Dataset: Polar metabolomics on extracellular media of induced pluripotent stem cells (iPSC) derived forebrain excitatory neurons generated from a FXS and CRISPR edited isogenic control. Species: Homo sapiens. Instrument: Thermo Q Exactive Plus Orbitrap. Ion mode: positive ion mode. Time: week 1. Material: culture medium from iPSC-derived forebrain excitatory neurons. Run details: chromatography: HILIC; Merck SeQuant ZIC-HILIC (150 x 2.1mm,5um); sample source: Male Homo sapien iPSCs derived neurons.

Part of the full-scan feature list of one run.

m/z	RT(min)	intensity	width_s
152.071	2.37	2.4e5	10
240.232	2.37	2.0e5	7
165.031	2.37	1.6e5	9
800.266	2.37	1.5e5	7
347.103	2.37	1.3e5	7
185.201	2.37	7.1e4	33
182.190	2.37	6.5e4	47
322.259	2.37	5.5e4	9
129.055	2.37	4.9e4	13
206.067	2.37	3.9e4	7
799.195	2.39	3.8e5	6
245.186	2.39	2.6e5	9
344.228	2.39	2.2e5	9
365.207	2.39	1.7e5	36
891.219	2.39	1.6e5	9
567.163	2.39	1.6e5	20
198.113	2.39	1.4e5	12
174.128	2.39	1.2e5	159
172.133	2.39	1.1e5	23
212.164	2.39	7.9e4	10
72.045	2.39	6.7e4	68
156.981	2.39	5.4e4	29
193.122	2.39	5.2e4	11
254.175	2.39	4.7e4	10
300.202	2.42	2.9e5	7
460.159	2.42	2.1e5	7
188.071	2.42	1.5e5	9
265.155	2.42	1.5e5	9
142.086	2.42	1.3e5	47
205.097	2.42	1.2e5	10
196.119	2.42	1.2e5	7
327.201	2.42	1.1e5	7
201.160	2.42	1.0e5	27
152.107	2.42	6.4e4	27
161.082	2.42	4.0e4	11
231.170	2.44	3.4e5	9
283.175	2.44	2.9e5	6
302.196	2.44	1.8e5	9
234.206	2.44	1.6e5	6
174.149	2.44	1.4e5	20
468.128	2.44	1.4e5	10
265.129	2.44	1.2e5	9
212.128	2.44	1.2e5	14
256.175	2.44	1.1e5	6
315.264	2.44	9.8e4	6
371.183	2.44	9.7e4	6
188.128	2.44	8.0e4	10
200.128	2.44	7.9e4	27
159.092	2.44	6.9e4	9
215.094	2.44	4.9e4	36
218.139	2.44	4.7e4	16
241.154	2.47	1.6e5	150
222.112	2.47	1.6e5	9
261.121	2.47	1.5e5	12
261.131	2.47	1.4e5	6
284.197	2.47	1.1e5	9
194.081	2.47	9.1e4	20
89.060	2.47	7.5e4	42
140.107	2.47	7.2e4	10
272.185	2.47	7.1e4	13
383.138	2.47	6.7e4	9
100.040	2.47	6.2e4	24
136.067	2.47	5.9e4	6
283.165	2.47	5.8e4	39
263.139	2.47	5.8e4	11
170.118	2.47	5.8e4	19
194.137	2.47	5.0e4	19
563.222	2.49	4.5e5	11
72.081	2.49	4.3e5	37
206.025	2.49	4.0e5	69
283.111	2.49	3.4e5	11
244.059	2.49	2.5e5	40
154.053	2.49	1.7e5	23
138.091	2.49	1.6e5	14
108.081	2.49	1.2e5	36
118.082	2.49	9.5e4	47
257.149	2.49	8.3e4	16
226.012	2.49	6.5e4	16
200.165	2.49	6.5e4	33
144.138	2.49	5.5e4	16
163.123	2.49	5.3e4	7
252.049	2.49	4.0e4	23
240.170	2.49	3.8e4	10
125.071	2.51	2.7e5	34
214.099	2.51	1.2e5	14
220.083	2.51	1.1e5	49
118.091	2.51	9.1e4	30
217.104	2.51	9.1e4	23
235.080	2.51	8.4e4	19
202.072	2.51	8.2e4	82
136.076	2.51	6.1e4	20
302.125	2.51	6.1e4	47
178.129	2.51	5.5e4	10
252.123	2.51	4.6e4	22
182.118	2.51	4.6e4	7
125.038	2.51	3.8e4	17
228.232	2.54	1.3e5	163
265.112	2.54	8.4e4	33
142.123	2.54	6.4e4	91
205.108	2.54	6.0e4	14
230.139	2.54	6.0e4	9
165.139	2.54	4.0e4	13
211.180	2.56	1.2e5	36
115.050	2.56	1.1e5	19
212.084	2.56	1.0e5	11
157.097	2.56	9.4e4	140
268.148	2.56	8.4e4	19
232.083	2.56	6.4e4	75
170.129	2.56	6.1e4	32
177.088	2.56	5.1e4	14
399.848	2.56	4.8e4	20
158.154	2.59	2.9e5	136
144.048	2.59	1.2e5	13
281.107	2.59	8.8e4	24
96.081	2.59	7.3e4	23
178.114	2.59	7.1e4	13
213.123	2.59	7.0e4	149
133.086	2.59	6.3e4	12
184.108	2.59	5.1e4	14
192.138	2.61	2.7e5	40
76.076	2.61	1.7e5	149
106.087	2.61	1.6e5	149
222.116	2.61	1.6e5	68
155.118	2.61	1.5e5	20
216.066	2.61	1.4e5	49
214.099	2.61	1.1e5	24
320.135	2.61	1.0e5	34
228.123	2.61	8.9e4	26
210.112	2.61	8.3e4	26
282.136	2.61	8.1e4	33
112.076	2.61	7.2e4	29
213.094	2.61	7.0e4	81
112.040	2.61	6.8e4	71
98.097	2.61	6.6e4	30
230.067	2.61	6.2e4	27
399.840	2.61	5.9e4	13
206.134	2.61	5.0e4	9
98.982	2.61	4.7e4	14
205.091	2.61	4.4e4	17
71.048	2.61	4.4e4	10
182.081	2.61	4.1e4	11
330.060	2.63	3.8e5	49
280.121	2.63	3.3e5	55
158.096	2.63	2.9e5	40
222.098	2.63	2.9e5	66
100.025	2.63	2.2e5	42
137.082	2.63	2.2e5	40
112.112	2.63	1.2e5	133
137.071	2.63	1.1e5	24
118.091	2.63	1.1e5	24
173.071	2.63	1.0e5	11
213.160	2.63	8.7e4	152
405.199	2.63	7.8e4	33
144.927	2.63	7.1e4	34
151.073	2.63	7.0e4	75
180.113	2.63	6.5e4	144
400.359	2.63	6.2e4	42
82.066	2.63	6.0e4	29
222.149	2.63	5.7e4	10
112.095	2.63	5.2e4	16
393.297	2.63	5.2e4	32
118.123	2.63	5.1e4	6
158.986	2.63	4.5e4	17
206.067	2.63	4.1e4	17
821.177	2.66	4.4e5	50
160.076	2.66	4.1e5	11
167.118	2.66	8.0e4	43
136.067	2.66	6.7e4	30
154.123	2.66	5.4e4	23
159.113	2.68	1.8e5	156
373.099	2.68	1.3e5	50
136.056	2.68	1.1e5	27
170.165	2.68	1.0e5	30
118.083	2.68	9.2e4	14
96.064	2.68	5.5e4	36
197.129	2.68	5.5e4	20
227.175	2.68	4.7e4	9
149.060	2.68	4.6e4	13
158.081	2.68	4.4e4	34
146.060	2.68	4.0e4	16
136.112	2.68	3.6e4	16
400.058	2.70	1.4e5	24
182.048	2.70	1.2e5	11
302.103	2.70	7.6e4	59
208.104	2.70	6.2e4	23
129.055	2.70	5.7e4	20
192.077	2.70	3.7e4	14
360.128	2.73	1.6e5	26
208.110	2.73	9.7e4	16
192.124	2.73	5.1e4	22
128.090	2.73	4.6e4	10
130.098	2.78	9.0e4	147
318.077	2.78	8.4e4	37
318.120	2.78	6.8e4	13
132.121	2.78	5.5e4	16
442.120	2.78	4.2e4	17
249.134	2.80	1.2e5	19
113.091	2.80	8.4e4	11
174.055	2.80	7.3e4	36
207.018	2.80	7.1e4	26
144.138	2.80	6.7e4	13
229.089	2.80	6.0e4	27
178.035	2.80	4.6e4	14
178.072	2.82	2.5e5	112
100.076	2.82	2.1e5	26
134.071	2.82	1.7e5	46
152.057	2.82	1.0e5	98
165.102	2.82	9.1e4	47
248.114	2.82	7.8e4	56
236.164	2.82	7.3e4	37
103.087	2.82	6.7e4	136
181.097	2.82	5.7e4	23
131.126	2.82	5.5e4	14
113.108	2.85	3.9e5	83
107.061	2.85	2.9e5	147
151.097	2.85	2.2e5	34
444.066	2.85	1.7e5	63
146.081	2.85	7.3e4	36
400.183	2.85	5.8e4	12
416.373	2.85	5.0e4	16
132.089	2.85	4.9e4	13
254.175	2.85	4.4e4	16
187.116	2.87	1.3e5	37
400.145	2.87	7.5e4	10
135.053	2.87	6.2e4	23
189.113	2.87	5.8e4	23
208.170	2.87	5.6e4	9
823.183	2.87	5.5e4	10
182.081	2.87	3.8e4	17
175.087	2.90	2.9e5	17
206.095	2.90	1.5e5	30
208.110	2.90	8.8e4	14
212.083	2.90	6.0e4	16
161.082	2.90	5.9e4	22
157.076	2.90	5.8e4	16
130.065	2.90	4.8e4	9
136.076	2.92	7.5e4	71
222.112	2.92	6.0e4	13
164.107	2.92	4.8e4	19
126.078	2.94	4.3e5	13
113.071	2.94	3.9e5	43
99.056	2.94	2.7e5	46
125.082	2.94	2.1e5	84
303.123	2.94	1.6e5	42
224.105	2.94	1.5e5	19
147.055	2.94	9.8e4	16
428.275	2.94	9.5e4	23
147.113	2.94	9.4e4	96
174.113	2.94	9.0e4	19
178.116	2.94	8.7e4	12
158.060	2.94	6.5e4	10
487.028	2.94	5.6e4	19
227.103	2.94	4.3e4	17
164.070	2.94	3.9e4	13
130.086	2.97	1.8e5	149
155.069	2.97	1.0e5	16
176.035	2.97	6.6e4	23
175.090	2.97	4.4e4	13
152.118	2.97	3.4e4	12
85.077	2.99	2.8e5	142
114.128	2.99	1.7e5	115
206.139	2.99	1.7e5	19
438.057	2.99	8.6e4	36
248.078	2.99	7.4e4	72
168.102	2.99	6.2e4	36
135.081	2.99	6.0e4	62
259.190	2.99	5.8e4	46
73.312	2.99	5.7e4	17
111.075	2.99	4.2e4	26
190.098	2.99	3.5e4	10
400.137	3.02	1.8e5	32
179.093	3.02	1.7e5	13
171.186	3.02	1.6e5	33
844.162	3.02	9.7e4	53
89.071	3.02	9.0e4	114
241.986	3.02	7.8e4	43
208.133	3.02	7.8e4	42
209.128	3.02	6.9e4	53
71.049	3.02	6.8e4	22
160.133	3.02	5.3e4	12
223.119	3.02	4.4e4	19
240.170	3.02	3.7e4	10
199.108	3.02	3.6e4	17
155.076	3.04	2.8e5	19
123.066	3.04	7.8e4	60
108.056	3.04	5.9e4	134
206.067	3.04	5.8e4	95
194.137	3.04	4.3e4	10
71.049	3.04	4.0e4	19
181.108	3.06	1.9e5	30
110.097	3.06	8.7e4	45
161.082	3.06	6.4e4	104
208.119	3.06	4.3e4	11
98.983	3.06	4.2e4	16
127.123	3.09	2.8e5	53
178.109	3.09	2.6e5	24
150.077	3.09	2.3e5	85
478.079	3.09	1.4e5	47
200.184	3.09	1.2e5	153
400.189	3.09	5.9e4	7
399.842	3.09	4.2e4	9
204.088	3.11	4.0e5	110
198.149	3.11	2.7e5	63
158.118	3.11	2.2e5	150
175.098	3.11	1.8e5	43
178.098	3.11	1.2e5	13
84.056	3.11	9.7e4	110
163.087	3.11	6.2e4	9
318.120	3.11	5.0e4	16
197.103	3.11	5.0e4	14
129.055	3.11	4.1e4	16
192.113	3.11	3.9e4	16
633.171	3.14	1.7e5	57
214.144	3.14	8.6e4	67
131.126	3.14	4.8e4	45
400.123	3.16	2.2e5	9
123.050	3.16	1.4e5	16
254.175	3.16	6.2e4	19
178.133	3.16	5.9e4	19
388.342	3.16	5.0e4	98
215.094	3.16	4.0e4	14
776.139	3.18	7.5e4	17
257.149	3.18	6.0e4	11
170.129	3.18	3.9e4	10
107.049	3.18	3.5e4	14
202.180	3.21	3.4e5	127
843.159	3.21	2.4e5	53
148.087	3.21	1.9e5	114
99.092	3.21	1.8e5	131
185.128	3.21	7.6e4	118
142.098	3.21	7.5e4	40
167.154	3.21	7.2e4	26
160.097	3.21	7.1e4	65
189.113	3.21	6.9e4	29
187.098	3.21	6.9e4	47
131.082	3.21	6.2e4	137
144.113	3.21	5.4e4	91
801.200	3.21	5.3e4	6
149.096	3.21	4.4e4	48
80.050	3.23	3.5e5	14
154.053	3.23	1.8e5	20
136.022	3.23	1.6e5	156
96.045	3.23	1.5e5	55
119.061	3.23	1.4e5	14
141.102	3.23	1.3e5	85
153.102	3.23	1.0e5	147
191.093	3.23	8.6e4	140
192.088	3.23	8.1e4	137
237.134	3.23	7.5e4	23
79.022	3.23	7.3e4	17
226.012	3.23	7.2e4	47
146.060	3.23	7.1e4	24
207.124	3.23	7.1e4	33
135.092	3.23	6.5e4	39
208.181	3.23	6.4e4	60
182.190	3.23	6.2e4	9
147.055	3.23	5.4e4	55
115.076	3.23	3.1e4	11
196.119	3.26	3.2e5	22
129.102	3.26	1.9e5	156
164.082	3.26	1.7e5	26
315.112	3.26	1.3e5	22
145.097	3.26	1.2e5	152
128.107	3.26	1.1e5	42
98.080	3.26	9.0e4	96
241.986	3.26	8.1e4	13
172.112	3.26	7.6e4	75
183.149	3.26	7.4e4	69
71.061	3.26	6.0e4	40
178.101	3.26	5.8e4	13
173.129	3.26	4.6e4	17
123.051	3.28	3.4e5	11
123.059	3.28	3.2e5	13
220.108	3.28	3.1e5	24
139.098	3.28	1.7e5	30
177.114	3.28	1.0e5	43
423.182	3.28	9.5e4	24
250.107	3.28	6.9e4	32
215.139	3.28	5.3e4	16
150.091	3.28	5.2e4	63
132.089	3.28	4.1e4	17
123.062	3.30	1.2e5	13
323.117	3.30	6.2e4	27
165.139	3.30	5.8e4	103
142.061	3.30	4.5e4	27
132.081	3.30	4.1e4	9
176.118	3.33	1.5e5	24
216.123	3.33	1.3e5	32
118.082	3.33	1.0e5	19
218.103	3.33	8.7e4	103
120.066	3.33	7.4e4	24
151.062	3.33	6.9e4	58
288.155	3.33	6.8e4	33
202.144	3.33	5.9e4	25
122.060	3.33	5.6e4	11
197.129	3.33	5.5e4	107
222.149	3.33	5.3e4	22
123.012	3.33	4.9e4	7
86.061	3.35	2.7e5	199
210.197	3.35	1.7e5	58
